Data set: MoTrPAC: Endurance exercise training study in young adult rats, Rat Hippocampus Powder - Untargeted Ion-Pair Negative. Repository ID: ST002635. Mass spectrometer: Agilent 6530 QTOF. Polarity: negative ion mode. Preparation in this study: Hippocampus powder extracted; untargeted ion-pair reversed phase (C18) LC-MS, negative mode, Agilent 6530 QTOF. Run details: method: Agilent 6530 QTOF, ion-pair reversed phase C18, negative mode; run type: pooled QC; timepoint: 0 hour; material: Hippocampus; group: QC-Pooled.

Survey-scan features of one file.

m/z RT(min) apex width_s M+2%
602.920 6.96 1.4e3 10 -
582.884 6.96 1.2e3 6 -
947.947 6.96 1.2e3 5 -
790.901 6.96 1.2e3 8 -
422.095 6.96 1.2e3 9 -
668.064 6.96 1.1e3 5 -
738.844 6.96 1.1e3 11 -
470.894 6.96 1.1e3 9 -
521.983 6.96 1.1e3 13 -
390.891 6.96 1.0e3 6 -
446.098 6.98 2.7e3 12 -
468.944 6.98 1.5e3 7 -
1020.808 6.98 1.2e3 10 -
340.892 6.98 1.1e3 5 -
998.828 6.98 1.1e3 11 -
210.911 7.00 4.2e3 17 -
110.986 7.00 3.7e3 19 -
524.866 7.00 2.0e3 10 -
752.860 7.00 1.7e3 11 -
758.877 7.00 1.6e3 10 -
864.850 7.00 1.6e3 8 -
658.839 7.00 1.4e3 10 -
736.892 7.00 1.2e3 8 -
716.862 7.00 1.2e3 12 -
984.809 7.00 1.1e3 11 -
604.872 7.00 9.9e2 11 -
222.978 7.01 2.4e3 17 -
624.902 7.01 2.3e3 11 -
229.083 7.01 2.3e3 4 -
178.884 7.01 1.9e3 10 -
870.870 7.01 1.1e3 6 -
512.910 7.03 2.7e3 14 -
526.861 7.03 1.2e3 9 -
1006.792 7.03 1.1e3 12 -
886.834 7.03 1.1e3 11 -
450.239 7.03 1.0e3 9 -
506.893 7.05 2.7e3 14 -
476.911 7.05 1.6e3 16 -
610.887 7.05 1.3e3 13 -
498.892 7.05 1.1e3 10 -
856.854 7.05 9.7e2 13 -
640.868 7.06 1.9e3 13 -
646.884 7.10 1.4e3 11 -
672.259 7.11 2.8e3 6 -
372.959 7.11 1.3e3 10 -
364.918 7.11 1.3e3 14 -
243.028 7.11 1.2e3 11 -
686.158 7.13 1.8e3 10 -
1064.026 7.13 1.7e3 5 -
928.117 7.13 1.5e3 9 -
1042.045 7.13 1.4e3 5 -
1058.006 7.13 1.1e3 4 -
1050.006 7.13 9.7e2 6 -
908.071 7.15 3.1e3 4 -
818.059 7.15 2.6e3 9 -
930.051 7.15 2.4e3 6 -
1029.134 7.15 2.0e3 6 -
916.034 7.15 1.8e3 10 -
1028.028 7.15 1.7e3 8 -
576.031 7.16 4.0e3 9 -
652.047 7.16 3.8e3 6 -
894.051 7.16 3.4e3 8 -
963.159 7.16 2.8e3 7 -
700.076 7.16 2.3e3 9 -
812.044 7.16 2.0e3 9 -
874.110 7.16 1.8e3 11 -
809.155 7.16 1.7e3 7 -
1131.616 7.16 1.5e3 6 -
892.120 7.16 1.1e3 7 -
970.188 7.16 1.0e3 6 -
612.070 7.18 2.6e3 7 -
601.079 7.18 2.3e3 7 -
1006.152 7.18 2.0e3 8 -
563.040 7.18 1.9e3 9 -
842.073 7.18 1.0e3 11 -
932.635 7.20 4.3e3 6 -
982.152 7.20 3.0e3 9 -
1012.632 7.20 2.3e3 6 -
831.122 7.20 1.8e3 8 -
721.059 7.20 1.4e3 9 -
778.040 7.20 1.4e3 7 -
718.019 7.20 1.2e3 8 -
766.087 7.20 1.1e3 8 -
1072.130 7.20 1.0e3 7 -
1015.638 7.21 2.7e3 8 -
859.137 7.21 2.7e3 6 86
820.091 7.21 2.1e3 8 -
1064.625 7.21 2.1e3 8 -
954.614 7.21 1.8e3 8 -
270.028 7.21 1.7e3 11 -
856.096 7.21 1.3e3 11 -
969.182 7.21 1.2e3 14 -
962.597 7.21 1.2e3 6 -
319.044 7.21 1.2e3 12 -
1023.618 7.21 1.2e3 6 -
798.029 7.21 1.0e3 16 -
660.013 7.21 9.8e2 7 -
698.077 7.23 3.7e3 11 -
746.109 7.23 2.4e3 10 -
578.026 7.23 1.8e3 9 -
